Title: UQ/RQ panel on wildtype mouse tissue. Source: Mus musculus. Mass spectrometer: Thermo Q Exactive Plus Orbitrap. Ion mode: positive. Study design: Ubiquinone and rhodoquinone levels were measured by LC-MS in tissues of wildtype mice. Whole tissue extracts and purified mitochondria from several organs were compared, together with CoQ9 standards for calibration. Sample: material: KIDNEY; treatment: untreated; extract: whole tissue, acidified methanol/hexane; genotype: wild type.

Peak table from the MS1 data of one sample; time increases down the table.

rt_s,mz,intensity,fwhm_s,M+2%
468,879.624,2.2e4,38,-
469,696.652,5.1e4,34,-
471,638.604,3.9e4,22,-
471,666.640,3.7e4,28,-
471,925.749,3.4e4,13,-
471,669.625,3.0e4,39,-
471,905.778,2.1e4,13,-
471,953.728,2.0e4,14,-
471,848.773,1.8e4,32,-
472,910.695,4.7e4,30,-
472,701.406,2.8e4,34,-
472,809.585,1.9e4,20,-
472,934.702,1.8e4,9,-
473,890.823,4.7e4,13,-
473,916.851,3.1e4,10,-
474,855.737,2.4e4,15,-
474,666.464,2.0e4,34,-
474,853.738,2.3e4,22,-
475,710.507,1.9e4,6,-
476,649.443,1.9e4,13,-
476,907.793,2.3e4,6,-
476,625.394,1.8e4,6,-
477,889.666,1.8e4,7,-
477,615.586,6.2e4,12,-
477,710.516,2.1e4,5,-
478,927.719,2.8e4,12,-
478,787.604,1.8e4,33,-
479,677.471,1.8e4,11,-
479,885.698,5.2e4,37,-
479,900.816,2.3e4,3,-
479,880.778,2.0e4,12,-
479,887.719,2.0e4,12,-
479,889.654,2.0e4,3,-
479,819.597,1.9e4,13,-
480,870.732,4.7e4,11,-
480,918.698,4.3e4,25,-
480,881.752,4.0e4,4,-
480,907.676,4.0e4,14,-
480,886.725,3.7e4,9,-
480,872.753,3.5e4,11,-
480,841.682,2.3e4,25,-
480,931.679,2.2e4,11,-
480,864.806,2.2e4,8,-
480,836.586,1.9e4,6,-
481,908.667,2.4e4,3,-
481,759.571,1.8e4,9,-
481,902.809,2.1e4,2,-
481,900.784,2.5e4,2,-
481,814.557,1.8e4,11,-
482,686.436,2.8e4,20,-
482,937.716,4.9e4,8,-
482,872.750,3.2e4,3,-
482,807.571,3.1e4,54,-
482,638.603,3.0e4,2,-
482,701.402,2.4e4,2,-
482,853.743,2.0e4,13,-
482,788.614,1.8e4,2,-
482,677.483,1.8e4,2,-
482,942.705,1.8e4,7,-
482,936.696,2.4e4,3,-
482,729.409,1.9e4,3,-
482,760.587,2.8e4,125,-
482,764.528,2.5e4,25,-
482,748.554,2.1e4,18,-
482,791.553,2.0e4,7,-
482,889.667,1.9e4,3,-
482,685.433,6.1e4,43,-
482,773.550,1.8e4,31,-
483,881.757,3.7e4,5,-
483,902.838,2.0e4,4,-
483,945.729,2.2e4,11,-
483,686.545,1.9e4,16,-
483,915.687,3.5e4,5,-
483,907.676,2.9e4,1,-
483,886.707,2.5e4,16,-
483,750.524,2.4e4,26,-
483,934.695,2.0e4,11,-
483,916.675,1.8e4,12,-
484,900.812,1.8e4,2,-
484,935.678,3.6e4,1,-
484,899.747,3.2e4,4,-
484,952.781,2.0e4,2,-
484,887.724,1.8e4,1,-
484,751.530,1.8e4,7,-
484,744.581,1.8e4,14,-
484,621.442,3.2e4,22,-
484,783.570,1.8e4,4,-
484,814.558,1.9e4,2,-
484,689.527,1.8e4,7,-
485,677.477,1.8e4,4,-
485,910.686,3.9e4,5,-
485,872.761,2.6e4,2,-
485,801.597,2.1e4,1,-
485,764.520,1.9e4,1,-
485,767.526,1.9e4,2,-
485,730.565,2.0e4,8,-
485,969.725,2.0e4,4,-
485,900.786,1.9e4,2,-
485,889.655,1.9e4,4,-
485,701.402,2.8e4,4,-
485,935.706,2.7e4,3,-
485,842.685,1.8e4,2,-
485,615.586,6.4e4,22,-
485,610.613,4.7e4,33,-
485,811.576,1.9e4,35,-
486,661.503,2.0e4,13,-
486,935.810,3.0e4,2,-
486,927.729,2.8e4,4,-
486,872.753,2.7e4,2,-
486,944.713,1.8e4,6,-
486,638.614,3.2e4,4,-
486,801.589,1.8e4,1,-
486,904.827,2.0e4,4,-
486,649.448,1.9e4,6,-
486,704.518,1.8e4,7,-
486,710.511,2.2e4,8,-
486,811.566,1.8e4,2,-
487,764.528,2.0e4,5,-
487,887.707,1.9e4,7,-
487,909.689,4.7e4,3,-
487,773.547,2.0e4,5,-
487,961.821,1.8e4,3,-
487,729.409,2.0e4,5,-
487,686.540,1.9e4,4,-
488,932.870,2.3e4,4,-
488,910.696,2.9e4,3,-
488,776.574,1.7e4,56,-
488,938.720,2.9e4,8,-
488,945.737,1.9e4,1,-
488,853.743,1.8e4,4,-
488,928.741,1.8e4,1,-
488,881.789,2.9e4,1,-
488,727.458,1.9e4,3,-
488,645.510,1.8e4,9,-
489,834.593,2.1e4,6,-
489,814.571,1.8e4,3,-
489,677.482,1.8e4,1,-
489,945.720,2.0e4,2,-
489,705.512,1.8e4,5,-
489,915.691,3.2e4,15,-
489,810.559,2.3e4,5,-
489,811.572,2.1e4,3,-
489,914.717,2.1e4,2,-
489,788.617,2.1e4,7,-
489,738.513,2.0e4,5,-
489,762.562,2.0e4,32,-
489,645.501,1.8e4,1,-
489,948.283,2.0e4,10,-
489,907.655,4.2e4,8,-
489,884.680,3.3e4,31,-
489,701.413,2.3e4,1,-
489,978.805,1.8e4,2,-
489,944.721,1.7e4,3,-
490,950.283,1.8e4,12,-
490,702.535,2.0e4,6,-
490,707.498,1.7e4,3,-
490,910.262,4.8e4,14,21
490,905.831,3.0e4,2,-
490,710.514,2.2e4,7,-
490,701.399,2.1e4,1,-
490,706.502,2.0e4,10,-
491,961.833,2.8e4,8,-
491,658.513,2.7e4,7,-
491,835.582,2.5e4,40,-
491,791.544,1.8e4,3,-
491,993.756,1.8e4,9,-
491,748.552,2.0e4,21,-
491,978.793,1.8e4,6,-
491,906.841,2.5e4,11,-
491,841.677,2.1e4,1,-
491,954.788,1.9e4,4,-
491,930.856,6.9e4,10,-
491,889.663,2.1e4,7,-
491,861.596,2.0e4,9,-
491,944.713,2.0e4,5,-
491,866.680,1.7e4,3,-
492,969.737,2.4e4,5,-
492,787.601,1.9e4,10,-
492,932.867,3.2e4,14,-
492,764.532,1.8e4,1,-
492,953.786,4.9e4,10,-
492,977.792,2.9e4,13,-
492,881.655,2.6e4,5,-
492,945.729,2.2e4,8,-
492,751.523,1.8e4,2,-
492,638.614,2.8e4,3,-
492,911.717,6.4e4,5,-
492,883.670,4.5e4,26,-
493,621.441,3.4e4,15,-
493,631.553,3.3e4,15,-
493,635.463,3.0e4,16,-
493,677.481,2.2e4,12,-
493,994.766,2.3e4,15,-
493,686.442,1.7e4,1,-
493,957.271,2.1e4,8,-
493,872.751,2.1e4,1,-
493,751.529,1.9e4,9,-
493,949.284,1.9e4,12,-
493,934.703,2.5e4,5,-
494,872.761,2.0e4,3,-
